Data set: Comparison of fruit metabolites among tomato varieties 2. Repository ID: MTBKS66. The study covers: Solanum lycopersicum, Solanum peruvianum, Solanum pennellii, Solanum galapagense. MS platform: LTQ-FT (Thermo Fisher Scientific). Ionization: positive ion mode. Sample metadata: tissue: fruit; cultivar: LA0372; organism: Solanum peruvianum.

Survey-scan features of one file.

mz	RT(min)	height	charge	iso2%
478.171	18.96	1.1e4	-	-
473.166	18.98	6.4e4	-	-
415.125	19.01	3.5e4	-	-
492.181	19.01	2.8e4	-	-
476.307	19.01	2.1e4	-	-
207.159	19.01	9.9e3	-	-
810.397	19.03	1.9e4	2	-
224.186	19.03	1.4e4	-	-
695.404	19.03	1.4e4	-	-
379.035	19.03	1.2e4	-	-
252.217	19.06	8.3e3	-	-
635.810	19.09	5.5e4	-	-
142.098	19.09	4.8e4	-	-
1015.910	19.11	2.5e4	-	-
558.285	19.11	2.2e4	-	-
549.761	19.11	1.7e4	-	-
434.197	19.11	1.5e4	-	-
1098.540	19.14	2.4e4	-	-
933.334	19.14	1.5e4	-	-
968.313	19.17	4.8e4	-	-
667.191	19.17	3.9e4	-	-
933.174	19.19	1.5e4	-	-
142.098	19.22	5.9e4	-	-
651.805	19.22	3.8e4	2	-
846.452	19.22	2.5e4	-	-
533.777	19.25	5.1e4	-	-
990.496	19.25	4.5e4	1	-
949.266	19.25	1.7e4	-	-
207.159	19.25	1.3e4	-	-
723.826	19.28	6.2e4	2	-
810.900	19.28	1.7e4	-	-
642.294	19.28	1.4e4	-	-
238.071	19.31	6.0e4	-	-
142.098	19.31	5.5e4	-	-
540.765	19.34	6.5e4	-	-
624.376	19.34	5.3e4	-	-
367.197	19.34	4.8e4	-	-
378.040	19.34	2.1e4	-	-
376.043	19.34	1.6e4	-	-
239.212	19.37	1.2e4	-	-
541.282	19.40	1.5e4	-	-
325.186	19.43	5.2e4	-	-
804.890	19.43	2.5e4	-	-
642.786	19.46	5.9e4	-	-
377.042	19.46	4.5e4	-	-
562.273	19.46	2.8e4	-	-
1286.094	19.46	2.6e4	-	-
195.088	19.46	1.9e4	-	-
828.475	19.46	1.4e4	-	-
610.215	19.46	1.3e4	-	-
445.129	19.49	5.7e4	-	-
462.162	19.49	3.6e4	-	-
249.206	19.49	3.4e4	-	-
865.366	19.49	2.7e4	-	-
294.264	19.49	2.3e4	-	-
387.201	19.52	5.6e4	-	-
826.427	19.52	2.6e4	-	-
641.791	19.55	2.0e4	-	-
576.777	19.55	2.0e4	-	-
644.323	19.55	1.5e4	-	-
142.098	19.58	8.8e3	-	-
949.268	19.58	8.2e3	-	-
642.774	19.62	2.1e4	2	-
829.408	19.62	1.1e4	-	-
469.355	19.68	1.4e4	-	-
856.730	19.71	4.1e4	3	-
828.419	19.74	6.8e4	-	-
142.098	19.74	6.6e4	-	-
236.185	19.74	4.3e4	-	-
828.460	19.74	3.9e4	-	-
643.288	19.74	2.7e4	-	-
325.113	19.74	2.3e4	-	-
1122.541	19.74	2.2e4	-	-
373.115	19.77	5.1e4	-	-
592.386	19.81	2.3e4	-	-
541.283	19.81	1.7e4	-	-
619.198	19.81	1.0e4	-	-
379.039	19.84	3.8e4	-	-
143.118	19.84	1.1e4	-	-
378.044	19.84	9.8e3	-	-
464.208	19.87	4.4e4	-	-
624.378	19.91	5.4e4	-	-
1080.533	19.91	4.4e4	1	-
540.767	19.91	4.2e4	-	-
458.160	19.91	3.4e4	-	-
198.185	19.91	1.5e4	-	-
295.103	19.98	3.2e4	-	-
325.114	19.98	2.1e4	-	-
236.184	20.01	4.7e4	-	-
534.259	20.01	1.7e4	-	-
622.360	20.04	6.7e4	-	-
377.042	20.04	4.6e4	-	-
266.233	20.04	3.6e4	-	-
378.040	20.04	1.5e4	-	-
473.195	20.07	1.7e4	-	-
1102.704	20.07	1.3e4	-	-
380.029	20.07	1.3e4	-	-
918.512	20.13	5.0e4	-	-
142.098	20.16	5.9e4	-	-
446.183	20.16	3.2e4	-	-
541.282	20.16	1.4e4	-	-
918.480	20.19	3.0e4	-	-
235.183	20.19	1.6e4	-	-
1081.496	20.22	3.0e4	-	-
369.114	20.25	2.5e4	-	-
771.216	20.28	5.8e4	-	-
381.036	20.28	1.4e4	-	-
609.297	20.28	1.3e4	-	-
1120.520	20.34	2.9e4	-	-
560.763	20.37	4.9e4	-	-
476.185	20.37	4.5e4	-	-
933.242	20.37	6.3e3	-	-
548.764	20.40	2.4e4	-	-
622.348	20.40	1.8e4	-	-
1102.704	20.40	1.8e4	-	-
490.230	20.44	2.2e4	-	-
387.129	20.44	1.9e4	-	-
810.397	20.44	1.6e4	-	-
640.369	20.44	1.4e4	-	-
377.042	20.47	4.7e4	-	-
266.233	20.47	3.3e4	-	-
557.369	20.47	1.1e4	-	-
526.281	20.53	5.1e4	-	-
379.039	20.53	4.5e4	-	-
504.334	20.56	5.8e4	-	-
619.210	20.56	4.3e4	-	-
295.103	20.56	3.6e4	-	-
457.149	20.56	2.1e4	-	-
506.204	20.62	4.4e4	-	-
376.046	20.62	1.1e4	-	-
142.098	20.65	6.1e4	-	-
325.114	20.65	1.6e4	-	-
249.206	20.71	3.6e4	-	-
451.124	20.74	6.0e4	-	-
309.998	20.74	1.2e4	-	-
382.030	20.74	1.0e4	-	-
449.166	20.78	5.6e4	-	-
1119.729	20.78	1.4e4	-	-
810.883	20.78	1.0e4	-	-
377.042	20.81	4.9e4	-	-
609.270	20.81	4.6e4	-	-
376.043	20.81	1.8e4	-	-
575.381	20.81	1.5e4	-	-
540.613	20.84	3.8e4	-	-
469.355	20.84	1.7e4	-	-
198.185	20.84	1.4e4	-	-
610.215	20.88	9.8e3	-	-
295.103	20.94	6.0e4	-	-
619.212	20.94	5.5e4	-	-
142.098	20.94	5.3e4	-	-
666.407	20.97	5.5e4	-	-
1495.768	20.97	2.3e4	-	-
236.184	21.03	5.2e4	-	-
473.203	21.03	4.7e4	-	-
841.357	21.06	6.2e4	-	-
606.354	21.06	4.6e4	-	-
492.188	21.06	4.3e4	-	-
463.118	21.06	3.2e4	-	-
142.098	21.09	6.4e4	-	-
540.766	21.09	5.9e4	-	-
346.129	21.09	5.4e4	-	-
933.272	21.09	4.8e4	-	-
674.327	21.15	2.3e4	-	-
343.103	21.15	1.8e4	-	-
236.114	21.15	9.9e3	-	-
559.385	21.19	1.8e4	-	-
252.087	21.26	5.7e4	-	-
266.233	21.26	3.3e4	-	-
469.355	21.26	2.3e4	-	-
1093.027	21.29	2.2e4	-	-
224.186	21.29	1.4e4	-	-
810.437	21.29	9.5e3	-	-
1102.703	21.33	2.3e4	-	-
381.036	21.33	1.9e4	-	-
541.374	21.36	1.4e4	-	-
1194.559	21.40	2.9e4	2	-
414.195	21.40	2.4e4	-	-
380.028	21.40	1.7e4	-	-
142.098	21.40	6.0e3	-	-
505.127	21.44	3.0e4	1	-
873.489	21.44	2.3e4	-	-
559.385	21.44	1.8e4	-	-
195.088	21.44	1.4e4	-	-
308.001	21.44	1.2e4	-	-
377.042	21.48	5.1e4	-	-
610.274	21.48	1.6e4	-	-
592.385	21.48	1.5e4	-	-
382.030	21.48	1.1e4	-	-
1048.536	21.51	2.8e4	1	-
1197.546	21.51	1.8e4	-	-
541.282	21.51	1.5e4	-	-
1064.566	21.55	3.5e4	-	-
198.185	21.55	1.3e4	-	-
523.363	21.55	1.1e4	-	-
142.098	21.59	5.2e4	-	-
1122.535	21.59	2.8e4	2	-
1118.728	21.59	2.2e4	1	-
557.370	21.59	1.8e4	-	-
575.380	21.59	1.7e4	-	-
711.289	21.59	1.6e4	-	-
